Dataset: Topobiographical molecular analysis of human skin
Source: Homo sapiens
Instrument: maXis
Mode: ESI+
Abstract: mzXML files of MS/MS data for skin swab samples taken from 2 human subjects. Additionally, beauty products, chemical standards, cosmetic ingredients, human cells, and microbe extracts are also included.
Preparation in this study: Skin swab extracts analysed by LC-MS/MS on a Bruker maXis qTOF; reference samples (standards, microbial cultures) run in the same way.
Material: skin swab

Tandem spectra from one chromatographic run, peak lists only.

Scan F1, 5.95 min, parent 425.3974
m/z, интенсивность [%]
322.3085, 100
323.3127, 17
99.0545, 11
240.9901, 8
174.1013, 8
181.0128, 8
175.1496, 8
275.2016, 7
418.2098, 7
131.1082, 7

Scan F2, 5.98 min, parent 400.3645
m/z, интенсивность [%]
341.2702, 100
296.2928, 79
107.0856, 44
398.1698, 44
297.2947, 40
342.2717, 36
337.1458, 31
398.3011, 28
121.0991, 26
280.1177, 25

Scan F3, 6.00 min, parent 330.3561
m/z, интенсивность [%]
312.3263, 100
120.0650, 58
149.0599, 37
313.3286, 32
105.0322, 17
121.0685, 13
150.0655, 13
294.3181, 13
238.0670, 9
95.0855, 8

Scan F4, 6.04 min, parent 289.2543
m/z, интенсивность [%]
271.2265, 100
109.1011, 59
179.1791, 51
219.2099, 45
197.1883, 40
237.2190, 32
255.2319, 29
123.1167, 28
215.1983, 25
220.2134, 13

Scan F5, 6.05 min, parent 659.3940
m/z, интенсивность [%]
365.1353, 100
366.1356, 26
371.1184, 15
105.0323, 12
367.1427, 12
238.0179, 10
370.1086, 10
243.1047, 10
317.2056, 9
337.2007, 9

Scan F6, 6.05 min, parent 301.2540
m/z, интенсивность [%]
191.1792, 100
209.1893, 77
121.1015, 68
135.1170, 42
283.2264, 27
149.1332, 22
109.1011, 20
139.1115, 19
284.2300, 15
192.1843, 15

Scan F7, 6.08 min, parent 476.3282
m/z, интенсивность [%]
191.1069, 100
309.2062, 35
135.0807, 21
192.1108, 14
305.1537, 11
310.2111, 10
324.1662, 10
323.1606, 9
107.0485, 7
173.0950, 7

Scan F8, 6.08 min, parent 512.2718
m/z, интенсивность [%]
362.1276, 100
163.0754, 22
399.1139, 17
105.0317, 15
363.1299, 12
341.0645, 12
382.1040, 12
371.1148, 9
381.1008, 9
209.0655, 8

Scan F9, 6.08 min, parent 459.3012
m/z, интенсивность [%]
191.1063, 100
135.0793, 30
309.2076, 29
173.0950, 24
107.0493, 22
192.1105, 20
323.1659, 17
163.0732, 17
253.1426, 14
310.0482, 14

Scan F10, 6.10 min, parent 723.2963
m/z, интенсивность [%]
381.1090, 100
382.1141, 24
383.1092, 18
365.1375, 9
384.1101, 9
125.0069, 5
145.1035, 5
225.9933, 5
676.2982, 5
685.4442, 5

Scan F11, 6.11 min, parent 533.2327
m/z, интенсивность [%]
362.1272, 100
503.1374, 16
363.1289, 14
381.0986, 13
399.1125, 10
105.0343, 8
163.0751, 8
504.1414, 5
319.0493, 4
522.1533, 4

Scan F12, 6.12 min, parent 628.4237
m/z, интенсивность [%]
163.0751, 100
105.0338, 49
227.1335, 9
342.6988, 9
628.4308, 9
505.2771, 9
105.0727, 8
366.1277, 8
460.2391, 8
201.1164, 8

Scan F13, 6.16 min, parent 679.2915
m/z, интенсивность [%]
365.1358, 100
337.1060, 25
338.1025, 20
366.1374, 15
367.1449, 10
339.1054, 10
336.2184, 9
528.7701, 8
538.2667, 7
135.1153, 7

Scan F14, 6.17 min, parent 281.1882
m/z, интенсивность [%]
279.2290, 100
165.1250, 85
189.1609, 81
245.2269, 81
111.1147, 79
147.1165, 77
149.1349, 71
261.2175, 71
139.1077, 67
244.2146, 62

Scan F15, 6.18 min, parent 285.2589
m/z, интенсивность [%]
231.2091, 100
267.2322, 89
249.2201, 82
165.1259, 80
121.0970, 66
151.1463, 65
111.1149, 58
109.1002, 56
207.2094, 54
133.0999, 53

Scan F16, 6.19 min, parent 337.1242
m/z, интенсивность [%]
335.1223, 100
335.2131, 38
295.1606, 26
105.0341, 22
225.0531, 22
181.1545, 21
173.0091, 20
239.1295, 20
296.1685, 20
317.1650, 20

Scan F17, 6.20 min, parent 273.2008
m/z, интенсивность [%]
197.1329, 100
255.1749, 83
225.1281, 68
198.1341, 52
195.0818, 43
210.1033, 40
143.0861, 30
182.1085, 29
115.0507, 28
217.1936, 28

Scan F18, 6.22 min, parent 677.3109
m/z, интенсивность [%]
365.1375, 100
366.1392, 26
337.1055, 11
335.1162, 9
367.1427, 7
164.0768, 6
273.1902, 6
199.1339, 5
399.1725, 5
204.0625, 5

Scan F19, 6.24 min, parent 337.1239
m/z, интенсивность [%]
335.1245, 100
257.1085, 89
309.1296, 72
319.2836, 54
311.1319, 52
291.1202, 46
314.1420, 44
211.1262, 43
151.0964, 41
312.1468, 41

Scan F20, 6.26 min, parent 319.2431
m/z, интенсивность [%]
317.2064, 100
257.1440, 27
199.1479, 15
142.0923, 13
305.0707, 13
109.1044, 13
151.1135, 13
211.2038, 13
301.1421, 13
95.0875, 12

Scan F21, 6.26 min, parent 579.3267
m/z, интенсивность [%]
301.1419, 100
302.1447, 31
307.2255, 29
293.2049, 21
303.1454, 11
253.1077, 8
319.1423, 7
241.2958, 7
181.0823, 7
327.1889, 7

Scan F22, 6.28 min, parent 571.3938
m/z, интенсивность [%]
279.1593, 100
301.1427, 83
149.0231, 81
205.0842, 72
293.2080, 42
302.1414, 23
291.1915, 17
295.2223, 11
150.0315, 11
280.1646, 10

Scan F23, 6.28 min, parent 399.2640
m/z, интенсивность [%]
151.0966, 100
319.2845, 86
152.0984, 16
257.2471, 12
133.0848, 12
320.2853, 9
335.3233, 7
303.2193, 6
383.2040, 6
301.0663, 6

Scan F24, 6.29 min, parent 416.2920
m/z, интенсивность [%]
319.2839, 100
151.0972, 30
320.2875, 26
141.1138, 6
336.3107, 5
257.2447, 4
321.2877, 4
133.0868, 4
149.1331, 4

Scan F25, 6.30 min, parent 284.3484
m/z, интенсивность [%]
177.1629, 100
189.1619, 87
129.0199, 84
170.1539, 81
205.1973, 77
135.1131, 74
169.1551, 74
153.0923, 68
157.1158, 68
249.2102, 68

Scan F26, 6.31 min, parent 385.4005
m/z, интенсивность [%]
324.3246, 100
325.3253, 28
188.1289, 13
383.2042, 11
223.0604, 10
197.1050, 8
227.0199, 8
383.2820, 8
102.0903, 7
206.1467, 7

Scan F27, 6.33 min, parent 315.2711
m/z, интенсивность [%]
205.1948, 100
223.2062, 65
135.1168, 36
297.2404, 36
121.1017, 29
149.0599, 21
206.1978, 19
298.2440, 17
279.2292, 15
109.0998, 14

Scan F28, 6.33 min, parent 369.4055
m/z, интенсивность [%]
324.3242, 100
325.3306, 53
346.2121, 37
130.0518, 32
227.1278, 31
153.1218, 30
261.2151, 25
177.1206, 24
104.0604, 22
149.1307, 22

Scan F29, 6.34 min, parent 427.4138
m/z, интенсивность [%]
324.3260, 100
325.3308, 30
326.3321, 3

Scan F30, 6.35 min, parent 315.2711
m/z, интенсивность [%]
205.1937, 100
297.2429, 85
223.2051, 56
149.0595, 45
121.1016, 32
109.0999, 31
135.1165, 22
149.1320, 20
224.2060, 20
123.1164, 19

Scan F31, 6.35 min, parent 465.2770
m/z, интенсивность [%]
385.2916, 100
386.2993, 20
463.2994, 11
431.3240, 9
119.0882, 7
177.0228, 7
438.1990, 7
204.9639, 6
95.0856, 6
264.0409, 6

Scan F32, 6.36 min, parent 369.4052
m/z, интенсивность [%]
324.3254, 100
325.3312, 16
107.0507, 14
327.1997, 14
165.0663, 14
355.1115, 11
120.0948, 9
165.0893, 9
141.1078, 9
161.1309, 9

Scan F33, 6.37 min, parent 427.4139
m/z, интенсивность [%]
324.3266, 100
325.3303, 27
402.1726, 5
425.0765, 3
221.1777, 3
390.2689, 3
409.3572, 3

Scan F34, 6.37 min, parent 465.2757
m/z, интенсивность [%]
385.2905, 100
386.2964, 34
463.3090, 16
451.3618, 11
145.1012, 9
145.0605, 8
148.9826, 8
141.1152, 8
147.9990, 7
365.3126, 7

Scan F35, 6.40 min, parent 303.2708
m/z, интенсивность [%]
285.2422, 100
211.2056, 49
286.2461, 27
123.1171, 21
247.2291, 17
109.1000, 16
229.2155, 14
212.2083, 13
95.0867, 8
193.1952, 7

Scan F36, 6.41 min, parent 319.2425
m/z, интенсивность [%]
285.2431, 100
211.2057, 38
283.2631, 33
265.2512, 31
286.2427, 24
247.2474, 18
153.1292, 16
151.1502, 15
266.2509, 15
154.1321, 14

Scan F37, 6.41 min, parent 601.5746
m/z, интенсивность [%]
283.2620, 100
301.1429, 37
319.2246, 28
284.2693, 27
102.0682, 26
599.3555, 24
241.0488, 22
314.2401, 22
279.1737, 21
138.0966, 20

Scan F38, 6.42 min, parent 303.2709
m/z, интенсивность [%]
285.2427, 100
211.2052, 75
286.2454, 28
229.2160, 26
109.1018, 23
95.0857, 20
212.2077, 14
123.1164, 12
137.1322, 9
111.1182, 7

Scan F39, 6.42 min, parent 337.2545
m/z, интенсивность [%]
91.9651, 100
319.2362, 96
135.1153, 89
137.1334, 85
258.8618, 85
213.0719, 81
114.0888, 78
195.1143, 78
295.2610, 78
289.1640, 74

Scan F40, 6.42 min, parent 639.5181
m/z, интенсивность [%]
337.2351, 100
325.2364, 21
338.2391, 19
323.2547, 13
339.2416, 10
337.1032, 7
324.2521, 5
328.2210, 4
339.1553, 4
334.2253, 4

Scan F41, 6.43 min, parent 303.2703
m/z, интенсивность [%]
285.2433, 100
211.2050, 60
109.1013, 31
95.0841, 26
123.1149, 17
229.2150, 17
286.2464, 15
267.2303, 14
111.1168, 13
112.1202, 12

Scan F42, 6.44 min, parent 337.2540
m/z, интенсивность [%]
335.1178, 100
133.0858, 96
223.1245, 96
298.1342, 91
335.1956, 91
142.9419, 83
295.1346, 83
115.0807, 78

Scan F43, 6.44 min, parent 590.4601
m/z, интенсивность [%]
573.3980, 100
447.2592, 38
574.3999, 29
247.2110, 22
335.2508, 19
132.0317, 18
296.2662, 18
176.8666, 17
183.1132, 17
221.1402, 17

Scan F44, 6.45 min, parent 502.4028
m/z, интенсивность [%]
485.3451, 100
359.2053, 56
486.3507, 31
407.3380, 29
133.0840, 25
424.3631, 20
487.3584, 13
177.1098, 12
247.2098, 10
121.0664, 10

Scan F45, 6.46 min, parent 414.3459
m/z, интенсивность [%]
271.1553, 100
177.1127, 18
397.2954, 14
398.2988, 14
272.1596, 13
133.0853, 11
165.0891, 10
209.1137, 10
114.0930, 9
228.1897, 8

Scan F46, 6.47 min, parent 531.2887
m/z, интенсивность [%]
529.3483, 100
142.9390, 98
221.1414, 84
427.3065, 68
272.1988, 66
481.3548, 66
144.0781, 64
411.3040, 64
315.1890, 61
403.2365, 61

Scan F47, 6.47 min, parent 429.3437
m/z, интенсивность [%]
324.3181, 100
137.0939, 68
218.1985, 62
230.0827, 62
271.2025, 62
127.1121, 59
133.0825, 59
159.1233, 59
285.1797, 59
317.1970, 57

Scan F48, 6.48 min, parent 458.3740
m/z, интенсивность [%]
315.1794, 100
441.3207, 39
442.3262, 20
121.0641, 15
439.3622, 10
316.1849, 10
91.0579, 9
115.0549, 8
336.2632, 8
172.9882, 8

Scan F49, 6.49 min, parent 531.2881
m/z, интенсивность [%]
529.3524, 100
142.9362, 53
520.8677, 37
452.3958, 33
221.1401, 32
427.3053, 32
177.1075, 28
133.0854, 27
123.0785, 24
213.2186, 22

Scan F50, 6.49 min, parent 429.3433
m/z, интенсивность [%]
322.2255, 100
369.3012, 81
324.3277, 50
166.0564, 44
217.1807, 42
324.7267, 42
168.9977, 37
213.1620, 37
95.0856, 35
207.0527, 35

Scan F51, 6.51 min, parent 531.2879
m/z, интенсивность [%]
529.3458, 100
451.3634, 48
133.0879, 38
491.3450, 29
370.2502, 26
380.2557, 26
177.1180, 24
257.2415, 23
413.2570, 20
301.1713, 19

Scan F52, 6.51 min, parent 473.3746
m/z, интенсивность [%]
322.2251, 100
322.7243, 82
223.0477, 45
267.1626, 36
167.0222, 34
377.2201, 33
285.1759, 31
303.1843, 31
359.2119, 30
331.2339, 26

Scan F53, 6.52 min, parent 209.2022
m/z, интенсивность [%]
191.1789, 100
135.1169, 38
121.1005, 30
109.0997, 25
192.1824, 17
107.0842, 14
149.1328, 14
123.1180, 13
95.0843, 12
153.1255, 11

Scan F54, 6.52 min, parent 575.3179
m/z, интенсивность [%]
271.1632, 100
142.9386, 91
471.3271, 59
455.3372, 56
325.2358, 55
491.3398, 46
239.0869, 43
265.1488, 39
496.4192, 32
163.0736, 29

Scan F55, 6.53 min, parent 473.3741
m/z, интенсивность [%]
322.2257, 100
322.7288, 73
285.1750, 37
149.0128, 32
303.1842, 29
325.2282, 23
332.7286, 23
119.0838, 22
133.0801, 22
143.1036, 22

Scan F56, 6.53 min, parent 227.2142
m/z, интенсивность [%]
191.1789, 100
135.1162, 40
209.1889, 39
121.1007, 33
139.1112, 31
149.1326, 25
192.1835, 24
153.1281, 22
125.0960, 19
109.1007, 18

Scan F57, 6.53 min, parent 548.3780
m/z, интенсивность [%]
468.3880, 100
451.3620, 62
452.3658, 22
469.3897, 20
283.1750, 10
257.2449, 9
280.1090, 9
529.3688, 7
473.3454, 7
506.3049, 6

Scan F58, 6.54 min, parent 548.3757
m/z, интенсивность [%]
468.3912, 100
451.3637, 80
452.3667, 34
469.3907, 28
280.1118, 17
529.3650, 14
546.3911, 12
546.3490, 11
297.2433, 11
473.3477, 11

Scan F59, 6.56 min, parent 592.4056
m/z, интенсивность [%]
512.4147, 100
495.3867, 53
513.4208, 30
496.3929, 18
517.3690, 16
514.4188, 10
177.1128, 9
219.1216, 8
573.4011, 8
138.9812, 8

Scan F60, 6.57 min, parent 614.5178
m/z, интенсивность [%]
598.4559, 100
533.3379, 53
261.1733, 52
597.4637, 52
499.3484, 48
233.0671, 47
265.1694, 47
331.2085, 47
189.0378, 45
173.1538, 42

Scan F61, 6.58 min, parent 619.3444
m/z, интенсивность [%]
499.3611, 100
539.4164, 39
239.0887, 37
301.2726, 30
321.2360, 28
337.0986, 28
195.0605, 25
257.2489, 25
319.2263, 23
598.4673, 22

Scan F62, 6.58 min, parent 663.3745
m/z, интенсивность [%]
543.3837, 100
544.3932, 70
659.5125, 46
239.0837, 37
365.1322, 33
660.5198, 33
563.3995, 32
142.9426, 31
243.1212, 27
151.0361, 26

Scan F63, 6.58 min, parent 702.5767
m/z, интенсивность [%]
605.4209, 100
685.5108, 49
606.4352, 30
686.5128, 28
221.1423, 18
353.2303, 17
380.8957, 14
517.7556, 14
621.3864, 13
361.2845, 12

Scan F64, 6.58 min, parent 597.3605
m/z, интенсивность [%]
583.4400, 100
517.3722, 87
518.3718, 49
415.2533, 29
177.1114, 22
584.4436, 13
257.2464, 12
113.1331, 10
515.4359, 10
199.1199, 9

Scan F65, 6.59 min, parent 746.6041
m/z, интенсивность [%]
649.4480, 100
650.4592, 75
730.5378, 61
729.5334, 60
271.2614, 46
275.9741, 46
283.2687, 46
383.2741, 46
631.4307, 42
377.3112, 39

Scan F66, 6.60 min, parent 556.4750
m/z, интенсивность [%]
539.4130, 100
540.4178, 45
371.2276, 28
265.1591, 27
257.2521, 26
133.0866, 21
221.1358, 21
309.1837, 16
541.4182, 16
301.2755, 15

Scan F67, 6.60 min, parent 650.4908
m/z, интенсивность [%]
337.1071, 100
647.5009, 68
321.2369, 63
365.1381, 40
630.4776, 33
646.9457, 32
648.9338, 32
253.0603, 31
382.2239, 31
647.0280, 31

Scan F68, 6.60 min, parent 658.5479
m/z, интенсивность [%]
561.3972, 100
562.3975, 22
642.4843, 20
641.4834, 20
543.3835, 16
133.0863, 12
315.2865, 11
577.3744, 10
459.2762, 9
563.4183, 8

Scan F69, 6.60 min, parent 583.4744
m/z, интенсивность [%]
133.0848, 100
177.1129, 91
257.2474, 51
301.2726, 50
415.2537, 45
221.1406, 39
213.2191, 25
178.1132, 22
353.2140, 19
258.2463, 19

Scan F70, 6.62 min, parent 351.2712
m/z, интенсивность [%]
151.0967, 100
328.1497, 41
349.1779, 39
241.1444, 35
152.1025, 32
271.1173, 32
97.1026, 31
161.1308, 31
293.2012, 31
152.0191, 30

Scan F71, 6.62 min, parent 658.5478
m/z, интенсивность [%]
561.3966, 100
641.4842, 91
563.4014, 43
562.3997, 41
351.2476, 40
642.4870, 40
459.2754, 26
406.8308, 24
328.9570, 21
637.4096, 20

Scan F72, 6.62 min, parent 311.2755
m/z, интенсивность [%]
309.2372, 100
121.1035, 88
129.0899, 67
267.0992, 62
207.1785, 50
237.2256, 50
255.2090, 50
135.1153, 48
149.0564, 48
189.1236, 48

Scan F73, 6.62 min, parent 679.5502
m/z, интенсивность [%]
351.2506, 100
600.4698, 42
352.2558, 26
365.1369, 13
601.4685, 13
583.4464, 13
337.1051, 11
677.4506, 11
677.3960, 7
357.2484, 5

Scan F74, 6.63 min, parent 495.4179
m/z, интенсивность [%]
177.1120, 100
133.0855, 75
327.2019, 54
257.2477, 35
221.1387, 29
301.2725, 26
169.1951, 18
213.2209, 17
117.0899, 14
265.1667, 12

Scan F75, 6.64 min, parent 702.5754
m/z, интенсивность [%]
685.5095, 100
353.2119, 86
315.2899, 79
413.1956, 70
365.1426, 60
183.2074, 54
605.4236, 54
606.4357, 54
337.1039, 53
391.2170, 51

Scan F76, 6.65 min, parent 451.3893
m/z, интенсивность [%]
133.0859, 100
283.1758, 58
177.1130, 46
169.1960, 28
407.3313, 21
257.2468, 20
213.2218, 17
178.1167, 15
239.1495, 14
134.0895, 14

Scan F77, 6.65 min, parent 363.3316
m/z, интенсивность [%]
195.1212, 100
133.0859, 64
177.1113, 31
151.0953, 22
196.1247, 21
169.1926, 18
210.1422, 15
113.1321, 15
125.1316, 13
105.0303, 13

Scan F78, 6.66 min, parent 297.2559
m/z, интенсивность [%]
257.2484, 100
275.2563, 91
258.2500, 84
163.1460, 66
279.2368, 57
203.1801, 43
223.1958, 41
151.1502, 39
121.0970, 38
137.1336, 36

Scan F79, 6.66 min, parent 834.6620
m/z, интенсивность [%]
737.4958, 100
133.0838, 94
817.5881, 69
177.1153, 67
818.5900, 63
653.7713, 51
360.2346, 49
832.5547, 47
283.2560, 45
406.3297, 43

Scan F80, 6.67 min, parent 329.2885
m/z, интенсивность [%]
237.2210, 100
219.2106, 93
311.2580, 60
121.1008, 38
135.1157, 37
220.2137, 18
312.2628, 17
238.2240, 16
255.2340, 14
123.1167, 12

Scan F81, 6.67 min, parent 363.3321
m/z, интенсивность [%]
133.0858, 100
195.1224, 96
177.1105, 62
164.0794, 26
210.1423, 21
166.0845, 20
169.1920, 20
151.0949, 19
257.2447, 18
139.1101, 16

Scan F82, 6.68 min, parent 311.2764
m/z, интенсивность [%]
219.2097, 100
237.2208, 71
309.2039, 44
135.1175, 37
149.1339, 33
121.1001, 32
238.2280, 31
111.0786, 31
137.1339, 30
107.0840, 27

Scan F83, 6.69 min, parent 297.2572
m/z, интенсивность [%]
155.1408, 100
257.2451, 87
135.1154, 57
137.1304, 47
258.2450, 39
275.2589, 38
95.0864, 37
183.1779, 35
193.1614, 35
147.1175, 32

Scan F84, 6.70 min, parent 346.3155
m/z, интенсивность [%]
219.2121, 100
237.2227, 95
311.2594, 72
230.1358, 27
238.2228, 25
255.2321, 25
312.2583, 21
107.0852, 20
135.1156, 18
109.1020, 18

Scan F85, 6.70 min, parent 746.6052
m/z, интенсивность [%]
729.5369, 100
731.5327, 58
730.5435, 47
133.0854, 31
417.2617, 18
744.4617, 18
547.3350, 16
183.2129, 16
271.2654, 16
195.0089, 15

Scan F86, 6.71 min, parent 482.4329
m/z, интенсивность [%]
465.3783, 100
283.1761, 41
466.3805, 30
399.3089, 23
284.1763, 19
133.0862, 17
177.1102, 14
239.1460, 11
271.2653, 10
400.3101, 10

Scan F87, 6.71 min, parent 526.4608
m/z, интенсивность [%]
509.4056, 100
327.1997, 61
510.4055, 32
133.0856, 30
177.1105, 15
328.2072, 14
309.1942, 13
135.1192, 13
511.4185, 12
315.2896, 10

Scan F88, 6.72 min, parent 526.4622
m/z, интенсивность [%]
509.4050, 100
327.2016, 71
510.4062, 46
133.0854, 24
177.1115, 19
328.2064, 16
221.1359, 16
239.1503, 12
315.2882, 9
443.3322, 9

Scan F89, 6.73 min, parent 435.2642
m/z, интенсивность [%]
355.2809, 100
421.3528, 20
239.1482, 17
356.2861, 11
133.0852, 6
183.2059, 6
357.2857, 5
433.2883, 3
306.1219, 3
334.3036, 3

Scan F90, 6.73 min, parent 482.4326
m/z, интенсивность [%]
465.3777, 100
283.1747, 66
133.0859, 37
466.3790, 31
399.3081, 30
195.1216, 18
400.3072, 18
177.1111, 13
271.2628, 12
237.2191, 10

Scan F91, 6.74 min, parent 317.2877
m/z, интенсивность [%]
299.2574, 100
225.2219, 27
109.1012, 27
207.2110, 25
137.1330, 25
95.0848, 20
151.1478, 18
149.0596, 18
300.2601, 17
111.1173, 15

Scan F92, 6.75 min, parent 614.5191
m/z, интенсивность [%]
597.4584, 100
598.4590, 50
415.2568, 47
299.1969, 40
133.0855, 31
177.1106, 24
315.2885, 23
221.1380, 22
337.1064, 16
353.2152, 12

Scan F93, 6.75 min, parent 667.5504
m/z, интенсивность [%]
351.2504, 100
339.2494, 52
352.2544, 25
340.2534, 12
664.4681, 10
348.2439, 9
506.3697, 9
663.4673, 7
342.2383, 7
353.2551, 6

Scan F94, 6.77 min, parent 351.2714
m/z, интенсивность [%]
151.0967, 100
348.7440, 32
333.2998, 32
133.0871, 25
311.1864, 19
230.1435, 18
349.2433, 18
349.7429, 18
222.1398, 15
97.1027, 14

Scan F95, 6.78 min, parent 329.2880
m/z, интенсивность [%]
219.2111, 100
237.2213, 86
311.2572, 41
135.1167, 31
121.1009, 30
220.2144, 27
238.2256, 15
149.0598, 13
137.1325, 11
312.2599, 11

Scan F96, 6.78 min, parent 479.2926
m/z, интенсивность [%]
399.3083, 100
465.3789, 54
283.1747, 26
400.3103, 23
177.1113, 7
133.0846, 5
401.3133, 5
315.2856, 4
141.1633, 3
379.3358, 3

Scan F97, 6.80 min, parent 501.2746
m/z, интенсивность [%]
177.0904, 100
422.3837, 92
397.2758, 79
377.3309, 68
399.3271, 66
499.3719, 51
239.1490, 43
265.1372, 43
433.1944, 42
222.9763, 40

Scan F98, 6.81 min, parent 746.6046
m/z, интенсивность [%]
729.5276, 100
731.5500, 92
739.4890, 68
730.5457, 56
168.0711, 48
336.2634, 48
714.4844, 46
161.1158, 44
183.2048, 44
397.2935, 44

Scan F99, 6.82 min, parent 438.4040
m/z, интенсивность [%]
239.1498, 100
421.3543, 81
133.0855, 42
422.3513, 38
240.1534, 15
423.3554, 14
271.2605, 14
315.2809, 14
127.1435, 13
177.1132, 11

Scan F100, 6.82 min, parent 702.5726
m/z, интенсивность [%]
685.5024, 100
686.5160, 65
281.2448, 53
133.0848, 44
365.1396, 38
353.1645, 30
266.1603, 28
362.2046, 28
504.3105, 27
679.9340, 26
